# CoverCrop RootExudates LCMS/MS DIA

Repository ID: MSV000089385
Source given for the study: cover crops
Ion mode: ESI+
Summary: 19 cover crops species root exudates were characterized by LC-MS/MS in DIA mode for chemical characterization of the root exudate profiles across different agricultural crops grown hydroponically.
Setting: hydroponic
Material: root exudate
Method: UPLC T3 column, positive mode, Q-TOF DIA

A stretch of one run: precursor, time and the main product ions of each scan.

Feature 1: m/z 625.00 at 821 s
# mz	I
279.0942	999
201.0468	901
100.0764	508
149.0238	316
280.0978	188
469.3318	183
355.0702	165
443.3343	161
281.0518	150
371.1018	145

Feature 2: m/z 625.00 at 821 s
# mz	I
279.0945	999
201.0471	860
149.0242	572
100.0763	508
469.3301	329
371.1023	288
355.0710	263
281.0524	241
280.0974	183
443.3340	136

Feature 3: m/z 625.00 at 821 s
# mz	I
279.0942	999
201.0471	987
149.0241	909
469.3299	616
100.0762	472
371.1018	459
281.0519	403
355.0707	399
429.0898	233
443.3339	186

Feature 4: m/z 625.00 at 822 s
# mz	I
149.0240	999
469.3303	791
279.0939	780
201.0469	701
371.1017	550
355.0702	438
281.0518	432
100.0764	391
429.0890	235
445.1203	218

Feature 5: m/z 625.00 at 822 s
# mz	I
149.0240	999
469.3300	795
279.0941	603
201.0470	550
371.1015	540
281.0521	463
355.0705	451
100.0763	290
445.1208	236
429.0898	234

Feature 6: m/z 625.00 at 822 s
# mz	I
149.0239	999
469.3300	797
371.1020	632
279.0943	624
201.0470	605
281.0516	575
355.0703	509
100.0764	310
429.0883	287
445.1207	267

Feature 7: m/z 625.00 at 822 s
# mz	I
149.0241	999
469.3298	797
371.1019	701
279.0943	668
201.0467	624
281.0519	603
355.0704	555
429.0888	337
100.0763	320
445.1207	320

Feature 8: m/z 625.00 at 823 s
# mz	I
371.1016	999
279.0939	968
149.0242	944
201.0471	939
355.0706	786
281.0515	785
469.3294	700
196.1336	644
429.0900	480
100.0759	468

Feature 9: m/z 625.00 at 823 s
# mz	I
279.0944	999
201.0474	935
196.1341	920
371.1020	757
281.0524	634
355.0708	632
488.4081	619
149.0242	544
114.0555	500
100.0762	457

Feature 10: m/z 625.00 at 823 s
# mz	I
196.1340	999
279.0943	945
201.0470	772
488.4080	660
114.0556	539
371.1013	518
355.0706	424
281.0519	421
100.0762	382
466.4267	259

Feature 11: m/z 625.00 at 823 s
# mz	I
196.1339	999
201.0472	748
279.0946	737
488.4082	627
114.0556	526
100.0765	413
371.1019	317
466.4266	268
355.0717	268
281.0515	242

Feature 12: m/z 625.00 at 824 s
# mz	I
196.1337	999
279.0942	847
201.0473	831
488.4079	610
114.0558	553
100.0763	431
466.4259	269
371.1018	233
355.0710	202
489.4106	185

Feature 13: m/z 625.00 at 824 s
# mz	I
279.0944	999
201.0470	825
196.1336	712
100.0763	438
488.4079	412
114.0556	395
466.4255	208
280.0977	185
443.3347	159
355.0707	134

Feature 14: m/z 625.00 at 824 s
# mz	I
279.0943	999
201.0473	920
196.1342	435
100.0762	416
488.4084	244
114.0552	210
280.0984	192
443.3344	162
124.0875	123
466.4260	113

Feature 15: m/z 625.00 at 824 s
# mz	I
279.0940	999
201.0470	876
100.0764	445
196.1339	249
280.0971	177
443.3340	163
124.0871	124
114.0558	119
488.4075	113
210.1502	112

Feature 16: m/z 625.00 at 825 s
# mz	I
279.0944	999
201.0470	934
100.0762	484
280.0983	204
443.3337	164
210.1502	145
124.0876	145
196.1343	118
336.2698	117
133.0870	112

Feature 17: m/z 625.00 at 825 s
# mz	I
279.0943	999
201.0472	931
100.0763	466
443.3362	203
280.0970	172
124.0875	142
210.1491	111
256.2271	109
202.0509	102
487.3627	100

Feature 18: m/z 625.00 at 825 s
# mz	I
279.0943	999
201.0471	890
100.0764	452
443.3344	202
256.2285	185
280.0972	181
124.0878	150
210.1490	126
487.3622	120
457.3500	113

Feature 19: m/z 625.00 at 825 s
# mz	I
279.0944	999
201.0474	947
100.0763	446
256.2278	280
443.3349	190
280.0977	170
124.0875	162
516.4393	136
487.3646	127
494.4577	126

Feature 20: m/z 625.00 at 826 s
# mz	I
279.0940	999
201.0472	914
100.0763	427
256.2278	336
280.0978	192
443.3336	144
516.4393	136
124.0870	134
210.1495	134
494.4579	127

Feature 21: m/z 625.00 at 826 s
# mz	I
279.0941	999
201.0466	952
100.0764	467
256.2275	356
443.3348	205
280.0978	197
516.4391	162
124.0877	157
494.4566	155
210.1497	128

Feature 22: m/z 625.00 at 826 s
# mz	I
279.0941	999
201.0472	922
100.0765	440
256.2285	310
280.0987	202
443.3356	182
516.4398	154
124.0881	139
494.4597	136
607.4929	130

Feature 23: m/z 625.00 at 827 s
# mz	I
279.0950	999
100.0764	926
201.0471	858
58.0290	296
256.2281	247
124.0881	204
280.0982	181
443.3374	170
100.1128	136
89.0605	126

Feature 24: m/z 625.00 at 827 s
# mz	I
279.0940	999
201.0471	976
100.0761	508
443.3347	200
280.0982	189
124.0874	182
394.4061	155
256.2272	142
457.3518	140
607.4921	135

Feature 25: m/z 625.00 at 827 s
# mz	I
279.0948	999
201.0473	925
100.0761	463
280.0983	187
443.3349	170
124.0875	145
394.4054	141
336.2701	117
133.0864	110
487.3611	109

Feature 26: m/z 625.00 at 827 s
# mz	I
279.0941	999
201.0468	921
100.0764	485
443.3362	186
280.0978	179
124.0877	174
394.4045	147
487.3618	133
336.2689	127
133.0866	119

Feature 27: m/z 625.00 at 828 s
# mz	I
279.0938	999
201.0469	985
100.0760	471
280.0980	197
443.3347	188
124.0871	143
394.4066	128
457.3517	126
210.1491	117
487.3616	116

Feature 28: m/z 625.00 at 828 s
# mz	I
279.0944	999
201.0469	945
100.0760	423
210.1492	210
443.3351	194
280.0977	191
124.0877	144
336.2705	117
605.4761	112
202.0507	110

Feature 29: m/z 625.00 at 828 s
# mz	I
279.0943	999
201.0470	928
100.0762	523
210.1496	498
502.4233	266
443.3354	203
280.0979	185
124.0872	169
605.4755	156
487.3609	139

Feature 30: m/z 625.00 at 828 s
# mz	I
279.0944	999
201.0472	902
210.1496	874
502.4236	559
100.0763	483
480.4424	252
280.0976	195
443.3356	181
128.0705	176
503.4285	175

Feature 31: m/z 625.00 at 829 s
# mz	I
210.1495	999
502.4239	704
279.0943	626
201.0468	546
100.0764	317
480.4415	307
128.0708	229
503.4273	220
211.1522	120
182.1543	119

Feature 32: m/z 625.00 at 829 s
# mz	I
210.1494	999
502.4238	742
279.0941	425
201.0472	380
480.4420	325
128.0713	235
503.4274	220
100.0761	213
211.1527	139
182.1542	120

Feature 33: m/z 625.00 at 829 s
# mz	I
210.1496	999
502.4242	812
480.4423	336
279.0945	274
503.4272	260
201.0470	253
128.0710	226
100.0763	165
182.1546	124
211.1522	123

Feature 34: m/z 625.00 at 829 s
# mz	I
210.1496	999
502.4237	842
480.4424	332
503.4277	256
279.0942	235
128.0710	232
201.0469	224
100.0764	153
211.1524	136
182.1542	119

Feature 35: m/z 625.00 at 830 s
# mz	I
210.1496	999
502.4241	855
480.4418	308
503.4273	260
279.0943	229
128.0707	216
201.0471	213
100.0763	138
211.1526	128
182.1542	124

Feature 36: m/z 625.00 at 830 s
# mz	I
210.1496	999
502.4236	818
480.4421	313
503.4264	251
279.0941	241
201.0472	216
128.0711	211
100.0763	144
211.1530	130
182.1544	116

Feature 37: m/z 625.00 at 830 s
# mz	I
210.1495	999
502.4237	819
480.4419	342
279.0945	341
201.0471	297
503.4279	264
128.0708	221
100.0766	199
211.1528	129
394.4052	121

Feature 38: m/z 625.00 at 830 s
# mz	I
210.1495	999
502.4235	760
279.0944	506
201.0469	498
480.4419	329
394.4046	296
312.3268	250
100.0765	244
128.0711	233
503.4262	223

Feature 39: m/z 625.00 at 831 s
# mz	I
210.1496	999
394.4052	904
279.0940	787
502.4238	784
201.0473	770
312.3272	724
100.0766	423
368.3894	412
480.4430	319
395.4088	246

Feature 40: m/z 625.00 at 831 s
# mz	I
394.4049	999
312.3269	816
279.0941	770
201.0470	696
210.1497	408
368.3896	391
395.4083	288
502.4234	286
100.0761	284
313.3307	174

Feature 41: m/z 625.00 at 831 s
# mz	I
394.4053	999
312.3269	774
279.0944	555
201.0469	491
368.3896	292
395.4086	251
100.0762	219
210.1499	152
313.3301	145
443.3338	103

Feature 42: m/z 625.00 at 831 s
# mz	I
394.4048	999
312.3268	788
279.0945	549
201.0472	519
395.4086	257
368.3896	228
100.0763	215
313.3299	157
443.3344	102
280.0978	101

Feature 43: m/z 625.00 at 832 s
# mz	I
394.4050	999
312.3264	721
279.0939	544
201.0473	519
395.4084	266
100.0765	221
368.3893	167
313.3298	145
124.0878	107
443.3351	105

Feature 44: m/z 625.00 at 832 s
# mz	I
394.4051	999
279.0948	832
201.0472	814
312.3272	746
100.0765	301
395.4088	260
280.0979	157
313.3300	157
443.3353	137
124.0876	137

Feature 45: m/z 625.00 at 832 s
# mz	I
279.0940	999
201.0468	940
394.4041	879
312.3267	691
100.0758	405
395.4081	233
443.3347	204
124.0871	190
280.0968	189
487.3595	134

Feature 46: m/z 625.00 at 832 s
# mz	I
279.0940	999
201.0470	975
394.4053	570
100.0764	525
312.3272	425
443.3358	235
124.0873	206
280.0966	182
487.3593	162
395.4085	135

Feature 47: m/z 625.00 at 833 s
# mz	I
279.0945	999
201.0470	950
100.0760	417
394.4051	261
443.3347	225
124.0872	204
280.0986	182
312.3270	176
487.3631	136
429.3192	132

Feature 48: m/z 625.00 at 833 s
# mz	I
279.0944	999
201.0469	983
100.0765	449
443.3347	225
124.0881	214
280.0976	176
487.3618	148
457.3510	126
399.3087	124
202.0512	106

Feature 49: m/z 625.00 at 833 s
# mz	I
279.0945	999
201.0471	929
100.0759	390
443.3349	220
280.0975	165
124.0873	160
487.3615	117
399.3092	116
202.0502	106
457.3509	106

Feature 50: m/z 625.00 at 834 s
# mz	I
279.0939	999
201.0470	981
100.0761	391
443.3330	190
124.0872	184
280.0965	174
182.1183	129
487.3609	127
457.3500	108
399.3111	105

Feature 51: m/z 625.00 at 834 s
# mz	I
279.0944	999
201.0471	940
100.0763	410
443.3350	213
280.0978	193
182.1183	154
124.0871	150
623.3885	148
487.3624	141
399.3099	124

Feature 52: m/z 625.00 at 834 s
# mz	I
279.0941	999
201.0469	931
100.0760	402
443.3343	210
280.0983	197
124.0875	196
623.3873	182
487.3622	153
298.2747	139
202.0509	129

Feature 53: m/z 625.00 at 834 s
# mz	I
279.0938	999
201.0471	962
100.0761	460
443.3351	220
124.0872	184
623.3859	176
280.0980	169
298.2749	151
487.3614	133
399.3073	115

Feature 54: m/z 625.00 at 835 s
# mz	I
201.0469	999
279.0941	969
100.0765	415
443.3351	233
124.0874	193
298.2756	182
623.3884	180
280.0977	164
487.3621	137
399.3107	129

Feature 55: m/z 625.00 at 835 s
# mz	I
279.0945	999
201.0471	943
100.0761	457
443.3353	220
124.0871	204
280.0984	171
487.3622	151
298.2745	145
623.3887	144
196.1339	132

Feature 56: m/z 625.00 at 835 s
# mz	I
279.0945	999
201.0471	925
100.0760	418
443.3355	228
124.0868	192
280.0982	182
196.1341	150
487.3611	137
399.3095	133
502.4238	123

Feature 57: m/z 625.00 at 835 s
# mz	I
279.0943	999
201.0470	975
100.0762	362
443.3346	203
280.0976	185
196.1340	170
124.0869	161
487.3640	140
502.4244	130
429.3193	114

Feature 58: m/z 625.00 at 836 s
# mz	I
279.0941	999
201.0472	969
100.0762	414
443.3344	245
124.0877	221
196.1335	192
280.0976	171
502.4223	156
487.3607	131
202.0507	123

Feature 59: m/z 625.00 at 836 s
# mz	I
201.0471	999
279.0941	926
100.0763	396
443.3352	227
124.0876	202
280.0980	199
196.1341	181
502.4233	163
399.3080	125
457.3520	120

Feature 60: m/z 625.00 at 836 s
# mz	I
279.0939	999
201.0470	905
100.0763	387
443.3352	232
124.0873	185
196.1330	176
280.0969	173
487.3607	143
457.3490	136
502.4243	135

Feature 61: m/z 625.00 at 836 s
# mz	I
279.0942	999
201.0472	911
100.0761	394
443.3348	213
124.0876	186
280.0977	175
196.1344	158
487.3620	145
502.4249	138
399.3089	114

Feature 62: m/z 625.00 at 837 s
# mz	I
279.0941	999
201.0470	971
100.0763	390
443.3346	217
124.0871	202
280.0982	194
487.3599	131
457.3504	122
399.3088	120
196.1333	115

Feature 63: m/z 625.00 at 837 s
# mz	I
279.0940	999
201.0471	822
100.0761	317
280.0971	202
124.0876	190
443.3354	190
487.3607	108
457.3505	108
399.3114	97
202.0500	95

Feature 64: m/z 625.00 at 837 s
# mz	I
279.0940	999
201.0471	957
100.0762	395
124.0872	202
443.3354	197
280.0975	192
487.3619	123
457.3505	122
399.3088	122
133.0868	109

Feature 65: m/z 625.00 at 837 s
# mz	I
279.0941	999
201.0470	897
100.0758	398
443.3346	236
124.0876	200
280.0972	160
487.3620	146
399.3090	120
457.3518	119
413.3237	100

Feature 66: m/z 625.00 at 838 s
# mz	I
279.0942	999
201.0470	903
100.0765	384
124.0875	205
443.3356	199
280.0980	167
487.3611	145
399.3089	102
457.3499	97
202.0510	97

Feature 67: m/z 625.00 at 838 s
# mz	I
279.0942	999
201.0471	955
100.0763	380
124.0873	205
443.3351	187
280.0971	183
457.3514	133
487.3622	126
399.3082	120
202.0509	112

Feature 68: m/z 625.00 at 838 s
# mz	I
279.0942	999
201.0471	914
100.0763	339
270.2432	188
443.3347	180
124.0870	178
280.0977	175
530.4557	127
457.3510	110
487.3604	104

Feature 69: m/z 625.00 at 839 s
# mz	I
279.0943	999
201.0470	928
100.0761	362
270.2444	296
443.3351	208
530.4561	198
280.0971	184
124.0873	180
508.4750	158
487.3617	149

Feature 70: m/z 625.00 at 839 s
# mz	I
279.0942	999
201.0470	945
100.0760	374
270.2437	373
530.4551	280
124.0869	225
443.3342	222
508.4727	222
280.0972	168
457.3496	124

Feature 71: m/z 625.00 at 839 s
# mz	I
279.0937	999
201.0466	912
270.2432	424
100.0760	374
530.4549	313
508.4731	222
124.0870	206
443.3350	205
280.0977	183
487.3608	123

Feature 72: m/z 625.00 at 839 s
# mz	I
279.0941	999
201.0469	827
270.2431	422
100.0763	346
530.4541	257
508.4734	203
124.0870	191
280.0969	178
443.3357	168
516.4391	153

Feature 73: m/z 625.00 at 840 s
# mz	I
279.0939	999
201.0470	930
270.2434	362
100.0760	335
530.4554	279
516.4389	263
124.0862	254
443.3366	211
508.4730	203
224.1648	193

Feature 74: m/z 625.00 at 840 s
# mz	I
279.0941	999
201.0471	927
100.0760	327
516.4396	304
270.2440	279
224.1649	231
124.0861	207
280.0978	200
443.3346	196
530.4553	167

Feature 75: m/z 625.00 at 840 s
# mz	I
279.0942	999
201.0467	891
516.4400	468
100.0760	346
224.1655	310
124.0859	222
443.3346	211
280.0982	194
270.2434	172
494.4569	157

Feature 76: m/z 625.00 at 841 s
# mz	I
279.0940	999
201.0469	952
516.4391	495
224.1653	318
100.0759	316
124.0854	231
494.4570	191
443.3340	187
280.0968	187
517.4421	164

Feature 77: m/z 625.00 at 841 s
# mz	I
279.0940	999
201.0474	946
516.4389	470
100.0761	303
224.1647	259
124.0856	201
494.4580	193
280.0973	191
443.3343	177
210.1494	176

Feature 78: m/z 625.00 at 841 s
# mz	I
279.0943	999
201.0472	919
516.4396	491
100.0760	404
224.1654	260
210.1495	230
124.0866	212
494.4578	210
443.3351	198
517.4432	181

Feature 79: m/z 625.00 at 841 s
# mz	I
279.0943	999
201.0470	969
516.4401	554
100.0764	359
210.1495	295
124.0867	225
443.3340	198
494.4578	196
280.0976	187
224.1650	165

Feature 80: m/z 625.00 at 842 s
# mz	I
279.0945	999
201.0471	993
516.4388	555
210.1492	403
100.0763	368
124.0866	232
443.3351	226
494.4587	219
280.0963	189
517.4438	183

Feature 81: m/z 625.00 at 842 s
# mz	I
279.0942	999
201.0470	885
516.4392	559
210.1496	463
100.0766	366
124.0874	232
494.4571	204
443.3355	194
280.0989	178
517.4423	172

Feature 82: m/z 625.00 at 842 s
# mz	I
279.0941	999
201.0473	931
516.4388	638
210.1493	566
100.0763	346
443.3348	231
124.0864	225
494.4580	224
517.4424	198
280.0974	167

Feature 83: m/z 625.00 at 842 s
# mz	I
279.0941	999
201.0469	907
516.4393	699
210.1496	617
100.0763	349
494.4572	244
517.4425	236
531.4860	197
124.0874	195
280.0974	192

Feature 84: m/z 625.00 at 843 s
# mz	I
279.0948	999
201.0473	914
516.4401	724
210.1497	661
100.0765	360
517.4428	276
531.4867	245
494.4576	237
124.0878	212
443.3365	181

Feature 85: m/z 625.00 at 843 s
# mz	I
279.0947	999
201.0470	917
516.4395	689
210.1496	577
100.0764	309
494.4583	255
124.0876	227
531.4852	220
517.4413	213
443.3347	195

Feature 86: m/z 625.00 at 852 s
# mz	I
279.0940	999
201.0471	939
502.4242	839
182.1182	507
355.0710	366
371.1017	345
100.0762	274
503.4270	258
443.3359	233
408.4213	227

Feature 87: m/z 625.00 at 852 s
# mz	I
279.0941	999
201.0470	970
502.4241	877
355.0707	523
182.1180	511
371.1017	463
100.0763	268
503.4276	234
530.4557	233
124.0872	226

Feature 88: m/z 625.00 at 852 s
# mz	I
279.0941	999
201.0470	912
502.4241	754
355.0705	624
371.1017	570
182.1180	433
530.4554	340
445.1211	275
100.0764	259
281.0524	245

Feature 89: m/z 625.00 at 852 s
# mz	I
279.0939	999
201.0469	941
355.0703	861
502.4234	801
371.1010	767
530.4546	543
182.1177	459
445.1201	366
281.0520	309
429.0893	292

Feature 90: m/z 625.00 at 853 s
# mz	I
279.0945	999
201.0471	965
355.0708	933
371.1021	865
530.4550	670
502.4237	553
445.1210	424
281.0523	349
429.0894	321
182.1185	317

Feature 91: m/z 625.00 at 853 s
# mz	I
279.0941	999
355.0705	968
201.0469	919
371.1019	872
530.4553	691
445.1203	406
502.4241	369
281.0522	350
429.0891	318
356.0711	296

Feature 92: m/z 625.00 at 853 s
# mz	I
355.0706	999
279.0941	922
371.1022	899
201.0467	841
530.4551	699
445.1209	441
281.0520	340
429.0891	317
356.0710	295
372.1030	264

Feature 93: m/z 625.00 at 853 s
# mz	I
279.0944	999
201.0470	926
355.0702	867
371.1015	815
530.4554	694
445.1203	385
281.0519	330
356.0716	313
429.0894	297
100.0762	247

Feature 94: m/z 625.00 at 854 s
# mz	I
279.0938	999
201.0473	950
355.0706	851
371.1012	806
530.4546	616
445.1203	390
429.0895	330
281.0521	307
100.0765	281
372.1030	272

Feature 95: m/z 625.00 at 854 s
# mz	I
279.0942	999
201.0468	954
355.0704	701
371.1015	596
530.4554	443
445.1205	306
100.0760	266
281.0519	245
429.0889	245
124.0876	237

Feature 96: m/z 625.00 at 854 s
# mz	I
279.0941	999
201.0468	917
355.0705	575
371.1018	492
530.4553	303
124.0875	248
100.0761	240
429.0888	235
445.1208	228
281.0515	200

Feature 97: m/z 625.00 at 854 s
# mz	I
279.0937	999
201.0470	872
355.0708	432
371.1017	378
100.0763	246
530.4551	242
124.0872	223
443.3348	203
429.0897	196
445.1201	185

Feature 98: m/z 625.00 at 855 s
# mz	I
279.0940	999
201.0472	902
355.0706	341
371.1021	297
124.0875	283
100.0765	266
544.4713	228
443.3356	212
280.0989	209
607.5283	199

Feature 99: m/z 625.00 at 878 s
# mz	I
281.0517	999
541.1218	812
542.1218	390
505.4234	349
279.0940	342
201.0468	299
543.1195	273
282.0525	259
415.0367	217
147.0662	186

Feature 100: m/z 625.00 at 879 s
# mz	I
281.0519	999
541.1215	770
542.1227	379
279.0943	319
505.4234	279
201.0471	277
543.1200	272
282.0526	263
415.0372	216
147.0661	186

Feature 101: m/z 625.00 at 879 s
# mz	I
281.0516	999
541.1210	839
542.1215	403
543.1198	287
282.0523	279
279.0938	220
201.0469	219
415.0366	208
147.0660	189
505.4232	186

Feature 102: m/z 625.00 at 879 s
# mz	I
281.0517	999
541.1213	796
542.1217	392
543.1202	271
282.0525	271
415.0371	221
279.0938	210
201.0471	195
147.0662	184
283.0500	162

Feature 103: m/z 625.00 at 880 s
# mz	I
281.0518	999
541.1215	845
542.1216	408
543.1198	281
282.0528	275
415.0375	231
279.0940	204
201.0470	188
147.0663	180
283.0497	168

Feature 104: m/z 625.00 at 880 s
# mz	I
281.0518	999
541.1213	816
542.1218	397
543.1196	280
282.0523	259
415.0372	228
279.0938	222
201.0471	187
147.0660	182
283.0500	170

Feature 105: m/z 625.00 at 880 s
# mz	I
281.0516	999
541.1207	820
542.1215	407
543.1192	287
282.0520	262
279.0939	250
415.0366	212
201.0467	207
147.0657	172
505.4227	156

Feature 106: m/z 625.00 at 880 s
# mz	I
281.0515	999
541.1205	819
542.1210	394
279.0939	282
282.0520	272
543.1188	270
201.0464	240
415.0368	221
147.0657	186
505.4225	179

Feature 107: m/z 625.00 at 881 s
# mz	I
281.0517	999
541.1208	803
542.1210	380
279.0938	316
201.0469	293
282.0523	275
543.1201	275
415.0373	216
505.4225	191
147.0660	176

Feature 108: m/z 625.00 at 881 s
# mz	I
281.0515	999
541.1205	769
279.0935	460
201.0463	402
542.1210	373
282.0524	255
505.4226	250
543.1182	248
415.0363	211
147.0658	189

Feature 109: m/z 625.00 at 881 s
# mz	I
281.0515	999
541.1203	734
279.0936	600
201.0464	514
542.1211	345
505.4228	301
543.1195	234
282.0514	232
544.4707	231
415.0369	198

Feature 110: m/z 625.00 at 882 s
# mz	I
281.0519	999
279.0938	862
201.0471	858
541.1205	757
544.4700	454
505.4222	414
542.1223	344
519.4380	295
443.3352	266
124.0872	265

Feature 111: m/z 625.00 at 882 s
# mz	I
279.0938	999
201.0467	827
281.0514	737
544.4692	614
541.1199	489
505.4229	444
519.4387	407
124.0866	267
530.4557	257
542.1210	241

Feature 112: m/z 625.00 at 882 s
# mz	I
279.0934	999
201.0466	879
544.4697	755
281.0511	540
519.4388	483
505.4221	432
541.1213	401
124.0868	335
545.4717	288
443.3328	284

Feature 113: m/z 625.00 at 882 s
# mz	I
279.0936	999
201.0469	949
544.4703	846
519.4387	475
281.0518	362
505.4232	349
443.3342	302
124.0876	299
545.4730	289
530.4561	239

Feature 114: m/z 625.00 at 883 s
# mz	I
279.0938	999
201.0467	848
544.4702	781
519.4379	481
505.4227	308
124.0874	287
545.4726	279
443.3346	261
281.0515	239
100.0763	208

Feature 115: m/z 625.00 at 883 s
# mz	I
279.0934	999
544.4697	984
201.0465	943
519.4382	665
545.4705	335
505.4231	325
124.0867	318
443.3328	290
100.0759	242
487.3605	237

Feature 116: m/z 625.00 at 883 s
# mz	I
544.4698	999
279.0940	868
201.0471	823
519.4388	631
545.4733	336
124.0870	271
443.3344	255
505.4233	254
517.4223	245
100.0766	215

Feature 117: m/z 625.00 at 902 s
# mz	I
519.4394	999
533.4551	594
279.0935	436
201.0470	390
520.4418	307
281.0513	271
534.4577	190
124.0874	144
503.1079	143
429.0894	138

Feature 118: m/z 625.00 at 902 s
# mz	I
519.4381	999
533.4539	711
279.0938	455
201.0466	443
520.4418	321
281.0521	310
534.4575	217
124.0874	165
443.3342	153
503.1061	150
